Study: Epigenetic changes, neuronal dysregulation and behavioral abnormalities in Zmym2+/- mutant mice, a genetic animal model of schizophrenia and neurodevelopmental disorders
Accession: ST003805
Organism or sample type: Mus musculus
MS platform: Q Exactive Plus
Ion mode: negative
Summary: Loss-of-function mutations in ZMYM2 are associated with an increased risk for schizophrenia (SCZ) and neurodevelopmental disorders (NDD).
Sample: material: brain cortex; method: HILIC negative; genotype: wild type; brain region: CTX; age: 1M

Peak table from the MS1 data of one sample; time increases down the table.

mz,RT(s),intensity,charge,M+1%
133.014,216,2.3e5,-,-
201.026,216,1.7e5,-,-
141.980,216,1.7e5,-,-
599.321,216,1.0e6,-,-
112.052,217,9.5e5,1,7
127.051,217,9.4e5,-,-
124.051,217,1.5e5,-,-
182.046,217,1.5e5,-,-
126.012,217,9.5e5,-,-
72.993,217,1.5e5,-,-
106.981,218,8.7e5,-,-
126.987,218,7.2e5,-,-
99.009,218,1.4e5,-,-
597.305,218,1.4e5,-,-
116.036,218,1.3e5,-,-
105.019,218,1.3e5,-,-
126.012,218,1.5e6,-,-
619.291,218,6.4e5,1,33
73.029,218,3.1e5,-,-
188.057,218,1.7e5,-,-
72.009,218,1.7e5,-,-
133.051,219,3.8e5,-,-
396.019,219,1.5e5,-,-
571.290,219,3.3e5,-,-
136.008,219,2.1e5,-,-
353.234,219,1.8e5,-,-
98.025,219,1.8e5,-,-
253.050,219,1.7e5,-,-
228.052,219,7.6e5,-,-
176.039,219,2.2e5,-,-
81.962,220,1.7e5,-,-
73.119,220,1.4e5,-,-
572.294,221,1.4e5,-,-
81.953,221,9.7e5,-,-
206.011,221,2.1e5,-,-
626.066,221,1.6e5,-,-
106.981,221,1.6e6,-,-
125.005,221,1.5e6,1,8
499.052,221,1.3e6,1,15
624.068,221,5.2e5,-,-
374.037,221,4.9e5,-,-
749.086,221,4.0e5,-,-
80.957,221,2.2e5,-,-
93.973,222,1.5e5,-,-
123.672,222,2.5e5,-,-
137.025,222,2.0e5,-,-
80.965,222,5.2e5,-,-
72.017,222,1.3e5,-,-
124.052,222,4.2e5,-,-
124.096,222,4.0e5,-,-
124.013,223,1.3e6,-,-
73.119,223,1.8e5,-,-
74.025,223,1.0e6,-,-
124.023,223,3.6e5,-,-
84.046,223,1.0e6,-,-
123.919,223,3.3e5,-,-
124.019,224,3.1e5,-,-
123.992,224,1.3e6,-,-
292.059,224,8.6e5,-,-
80.917,224,4.9e5,-,-
396.019,224,1.5e5,-,-
125.036,224,1.4e6,1,10
375.950,224,5.3e5,-,-
110.044,224,2.4e5,-,-
215.104,224,1.7e5,-,-
78.919,225,5.2e5,-,-
163.040,225,4.7e5,-,-
313.113,225,4.5e5,-,-
190.036,225,2.8e5,-,-
107.025,225,2.7e5,-,-
521.034,225,2.2e5,-,-
99.056,225,4.0e5,-,-
227.065,225,2.9e5,-,-
118.993,225,2.5e5,-,-
125.036,225,1.7e6,-,-
130.051,225,7.9e5,-,-
146.059,225,7.7e5,-,-
97.041,225,2.7e5,-,-
396.128,225,1.5e5,-,-
310.117,225,1.4e5,-,-
86.025,225,3.8e5,-,-
257.076,225,2.3e5,-,-
142.039,225,1.6e5,-,-
131.083,226,1.2e6,1,9
181.029,226,1.0e6,-,-
447.130,226,4.9e5,-,-
418.001,226,4.0e5,-,-
453.928,226,2.7e5,-,-
593.343,226,1.6e5,-,-
84.046,226,1.2e6,-,-
309.113,226,1.0e6,-,-
564.999,226,2.2e5,-,-
205.018,226,1.4e5,-,-
246.941,226,4.4e5,-,-
174.089,226,4.2e5,-,-
286.978,226,2.1e5,-,-
125.036,226,1.6e6,-,-
233.925,226,1.0e6,1,9
286.912,226,9.1e5,-,-
234.922,226,6.3e5,-,-
